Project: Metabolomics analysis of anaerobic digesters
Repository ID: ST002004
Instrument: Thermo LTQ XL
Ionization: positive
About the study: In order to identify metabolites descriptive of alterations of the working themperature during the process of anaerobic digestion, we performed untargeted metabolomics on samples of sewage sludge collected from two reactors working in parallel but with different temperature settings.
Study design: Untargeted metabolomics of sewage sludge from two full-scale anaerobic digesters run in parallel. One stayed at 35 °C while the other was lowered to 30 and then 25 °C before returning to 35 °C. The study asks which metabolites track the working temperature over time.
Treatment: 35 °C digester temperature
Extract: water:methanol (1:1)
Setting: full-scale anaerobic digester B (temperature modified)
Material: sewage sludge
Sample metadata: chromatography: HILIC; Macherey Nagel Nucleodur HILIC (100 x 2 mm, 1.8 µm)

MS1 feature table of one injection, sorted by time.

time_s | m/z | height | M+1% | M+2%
651 | 187.006 | 4.5e4 | - | -
651 | 408.960 | 3.3e4 | - | -
651 | 121.974 | 1.3e4 | - | -
652 | 140.068 | 5.6e4 | - | -
652 | 104.979 | 4.7e4 | - | -
652 | 82.945 | 4.6e4 | - | -
652 | 187.010 | 2.5e4 | - | -
653 | 186.976 | 3.4e4 | - | -
653 | 350.994 | 2.3e4 | - | -
654 | 123.092 | 1.9e4 | - | -
654 | 464.128 | 1.7e4 | - | -
655 | 183.965 | 2.4e4 | - | -
655 | 164.920 | 2.9e5 | - | -
655 | 59.060 | 2.2e5 | - | -
655 | 246.923 | 1.9e5 | - | -
655 | 492.932 | 4.6e4 | - | -
655 | 105.008 | 4.1e4 | - | -
655 | 656.939 | 1.7e4 | - | -
655 | 611.053 | 1.2e4 | - | -
656 | 268.982 | 2.6e4 | - | -
656 | 574.935 | 2.4e4 | - | -
657 | 328.927 | 1.2e5 | - | -
657 | 308.102 | 6.8e4 | - | -
657 | 128.953 | 4.2e4 | - | -
657 | 326.067 | 3.3e4 | - | -
657 | 268.977 | 2.4e4 | - | -
657 | 428.047 | 1.4e4 | - | -
657 | 279.159 | 1.3e4 | - | -
658 | 410.930 | 7.5e4 | - | -
658 | 258.131 | 2.4e4 | - | -
658 | 419.276 | 1.7e4 | - | -
659 | 186.999 | 1.3e5 | - | -
659 | 65.012 | 2.9e4 | - | -
660 | 287.116 | 8.2e4 | - | -
661 | 311.094 | 1.5e4 | - | -
661 | 268.992 | 7.1e4 | - | -
661 | 331.081 | 6.0e4 | - | -
661 | 391.103 | 3.0e4 | - | -
662 | 292.959 | 3.9e4 | - | -
662 | 374.963 | 2.3e4 | - | -
662 | 122.964 | 2.1e4 | - | -
662 | 330.060 | 1.8e4 | - | -
662 | 93.809 | 1.5e4 | - | -
662 | 105.017 | 1.4e4 | - | -
663 | 597.173 | 2.8e4 | - | -
663 | 285.975 | 1.9e4 | - | -
663 | 262.091 | 1.8e4 | - | -
664 | 332.074 | 4.6e4 | - | -
664 | 246.951 | 3.4e4 | - | -
664 | 121.974 | 2.2e4 | - | -
665 | 121.969 | 1.6e4 | - | -
665 | 107.966 | 1.5e4 | - | -
665 | 254.983 | 1.3e4 | - | -
666 | 330.065 | 1.7e4 | - | -
666 | 386.073 | 1.3e4 | - | -
666 | 120.102 | 1.3e4 | - | -
666 | 262.897 | 1.2e4 | - | -
667 | 80.948 | 1.3e5 | - | -
667 | 180.978 | 6.6e4 | - | -
667 | 62.981 | 2.8e4 | - | -
667 | 106.971 | 2.3e4 | - | -
667 | 286.970 | 2.1e4 | - | -
667 | 164.948 | 1.8e4 | - | -
668 | 452.637 | 3.9e4 | - | -
668 | 325.072 | 3.9e4 | - | -
668 | 453.633 | 2.8e4 | - | -
668 | 451.647 | 2.7e4 | - | -
668 | 495.087 | 2.3e4 | - | -
668 | 268.974 | 1.7e4 | - | -
668 | 64.019 | 1.4e4 | - | -
668 | 392.095 | 2.0e4 | - | -
669 | 390.099 | 2.9e5 | - | -
669 | 640.405 | 2.3e4 | - | -
669 | 463.302 | 2.2e4 | - | -
669 | 186.974 | 1.9e4 | - | -
669 | 269.012 | 1.8e4 | - | -
670 | 413.085 | 3.4e4 | - | -
670 | 104.976 | 2.3e4 | - | -
670 | 530.980 | 1.9e4 | - | -
670 | 186.981 | 1.9e4 | - | -
671 | 187.000 | 7.6e4 | - | -
671 | 308.088 | 4.6e4 | - | -
671 | 535.085 | 2.8e4 | - | -
671 | 254.982 | 1.5e4 | - | -
672 | 79.989 | 3.5e5 | - | -
672 | 310.099 | 3.8e4 | - | -
672 | 106.996 | 3.3e4 | - | -
672 | 99.360 | 1.5e4 | - | -
673 | 165.109 | 3.7e4 | - | -
673 | 426.987 | 3.2e4 | - | -
673 | 524.623 | 3.0e4 | - | -
673 | 414.077 | 2.5e4 | - | -
673 | 114.091 | 1.3e4 | - | -
674 | 451.149 | 3.9e4 | - | -
674 | 484.123 | 3.4e4 | - | -
674 | 464.127 | 3.0e4 | - | -
674 | 443.628 | 1.9e4 | - | -
675 | 452.635 | 5.5e4 | - | -
675 | 325.072 | 4.2e4 | - | -
675 | 326.067 | 3.3e4 | - | -
